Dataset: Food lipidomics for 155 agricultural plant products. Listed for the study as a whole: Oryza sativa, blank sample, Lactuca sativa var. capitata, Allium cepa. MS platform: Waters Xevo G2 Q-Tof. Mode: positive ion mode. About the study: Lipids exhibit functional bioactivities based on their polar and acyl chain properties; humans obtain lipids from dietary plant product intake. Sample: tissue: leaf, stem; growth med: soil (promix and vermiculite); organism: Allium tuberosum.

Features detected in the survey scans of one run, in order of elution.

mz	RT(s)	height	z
155.976	3	4.5e2	-
111.100	3	3.4e2	-
197.002	4	4.4e2	-
170.137	4	4.4e2	-
170.126	4	2.6e2	-
146.983	4	9.8e2	-
207.162	4	6.0e2	-
197.005	6	6.4e2	-
103.959	7	3.7e2	-
171.157	7	2.9e2	-
155.974	7	3.2e2	-
171.150	7	2.9e2	-
147.934	8	8.0e2	-
129.104	9	3.0e2	-
118.085	9	4.1e2	-
182.990	10	4.5e2	-
146.988	10	4.0e2	-
190.958	10	4.8e2	-
197.000	10	4.4e2	-
149.024	11	4.0e2	-
149.027	11	2.8e2	-
147.930	12	7.8e2	-
197.004	12	5.9e2	-
146.984	12	5.8e2	-
190.958	12	5.7e2	-
188.964	12	3.1e2	-
146.982	13	5.2e2	-
147.939	13	4.3e2	-
171.150	13	3.8e2	-
196.996	13	3.1e2	-
149.931	13	5.2e2	-
383.079	14	3.5e2	-
579.186	14	9.7e2	-
291.087	14	6.2e2	-
559.158	14	8.4e2	-
241.200	14	2.7e2	-
325.112	15	5.4e2	-
170.066	15	6.9e2	-
163.061	15	5.1e2	-
116.074	15	3.6e2	-
283.179	15	3.5e2	-
144.071	15	2.9e2	-
538.219	15	2.6e2	-
184.083	16	1.2e3	-
151.076	16	1.1e3	-
104.109	16	8.3e2	-
233.080	16	6.6e2	-
455.123	16	6.1e2	-
203.115	16	5.8e2	-
322.083	16	5.7e2	-
138.057	16	5.5e2	-
122.070	16	4.9e2	-
189.052	16	4.3e2	-
335.108	16	1.2e3	-
180.093	16	1.1e3	-
429.191	16	1.0e3	-
425.160	16	9.0e2	-
291.045	16	8.9e2	-
248.949	16	8.6e2	-
540.239	16	7.0e2	-
130.159	16	6.7e2	-
122.096	16	5.5e2	-
186.084	16	3.1e2	-
127.041	17	1.2e3	-
145.051	17	1.1e3	-
269.107	17	9.5e2	-
130.163	17	9.1e2	-
537.012	17	7.7e2	-
417.132	17	7.6e2	-
311.937	17	7.0e2	-
363.083	17	6.9e2	-
163.066	17	6.6e2	-
352.979	17	5.4e2	-
182.193	17	5.0e2	-
562.963	17	4.6e2	-
383.091	17	4.5e2	-
361.016	17	3.2e2	-
360.151	17	2.6e2	-
210.993	17	1.5e3	-
213.041	17	1.1e3	-
195.068	17	1.0e3	-
177.058	17	1.0e3	-
249.006	17	9.9e2	-
195.124	17	7.3e2	-
259.023	17	6.1e2	-
197.047	17	5.8e2	-
166.090	17	5.5e2	-
427.155	17	5.5e2	-
399.085	17	4.8e2	-
241.004	17	4.4e2	-
427.176	17	3.9e2	-
296.202	17	2.6e2	-
527.003	17	2.5e2	-
311.028	18	1.4e3	-
364.981	18	1.2e3	-
293.016	18	1.1e3	-
213.044	18	1.0e3	-
203.058	18	9.5e2	-
284.132	18	8.1e2	-
390.992	18	7.8e2	-
115.060	18	7.8e2	-
128.951	18	6.4e2	-
153.057	18	4.8e2	-
471.202	18	4.7e2	-
191.118	18	4.5e2	-
150.056	18	3.8e2	-
231.053	18	3.7e2	-
336.115	18	2.5e2	-
275.006	18	1.5e3	-
165.101	18	1.1e3	-
377.001	18	9.0e2	-
180.087	18	8.4e2	-
384.965	18	7.4e2	-
320.979	18	6.5e2	-
168.106	18	5.9e2	-
127.024	18	5.4e2	-
209.158	18	5.2e2	-
375.169	18	5.2e2	-
133.016	19	1.5e3	-
143.001	19	1.1e3	-
372.143	19	9.4e2	-
395.075	19	7.7e2	-
274.010	19	7.6e2	-
314.139	19	7.5e2	-
133.052	19	6.6e2	-
347.111	19	6.3e2	-
347.018	19	6.1e2	-
155.108	19	6.0e2	-
179.040	19	5.8e2	-
172.135	19	5.8e2	-
181.088	19	5.5e2	-
151.040	19	3.6e2	-
343.003	19	1.5e3	-
119.001	19	1.4e3	-
115.078	19	9.9e2	-
362.991	19	7.9e2	-
170.130	19	7.3e2	-
331.016	19	6.6e2	-
359.027	19	6.2e2	-
493.024	19	5.5e2	-
179.034	19	5.4e2	-
178.049	19	5.4e2	-
371.146	19	4.9e2	-
256.983	19	4.3e2	-
295.104	19	3.5e2	-
145.037	19	3.3e2	-
172.140	19	3.0e2	-
109.104	19	3.0e2	-
337.037	19	9.4e2	-
443.284	19	8.7e2	-
118.090	19	7.9e2	-
137.013	19	7.8e2	-
285.128	19	7.0e2	-
205.066	19	6.8e2	-
525.005	19	6.6e2	-
211.171	19	6.6e2	-
207.144	19	5.5e2	-
315.145	19	4.5e2	-
509.024	19	4.3e2	-
151.114	19	3.9e2	-
191.141	19	3.8e2	-
107.019	19	3.6e2	-
167.106	19	3.2e2	-
503.058	19	3.1e2	-
270.107	19	2.9e2	-
202.125	19	1.6e3	-
342.998	19	1.3e3	-
165.105	19	1.2e3	-
163.028	19	9.3e2	-
114.044	19	7.3e2	-
110.997	19	6.1e2	-
196.172	19	5.6e2	-
357.033	19	5.2e2	-
307.114	19	4.4e2	-
169.087	19	3.4e2	-
197.120	20	1.4e3	-
111.028	20	1.2e3	-
132.058	20	9.8e2	-
101.044	20	9.3e2	-
357.076	20	8.8e2	-
373.022	20	8.0e2	-
205.074	20	6.2e2	-
207.160	20	5.9e2	-
133.049	20	5.5e2	-
121.018	20	4.8e2	-
443.268	20	4.3e2	-
258.995	20	4.0e2	-
121.101	20	2.7e2	-
163.025	21	1.2e3	-
137.011	21	9.4e2	-
499.067	21	7.6e2	-
540.991	21	3.6e2	-
163.135	22	6.6e2	-
168.982	22	6.0e2	-
304.985	22	5.2e2	-
162.015	22	2.9e2	-
157.127	22	2.8e2	-
225.149	23	7.7e2	-
182.994	23	6.0e2	-
147.015	23	3.6e2	-
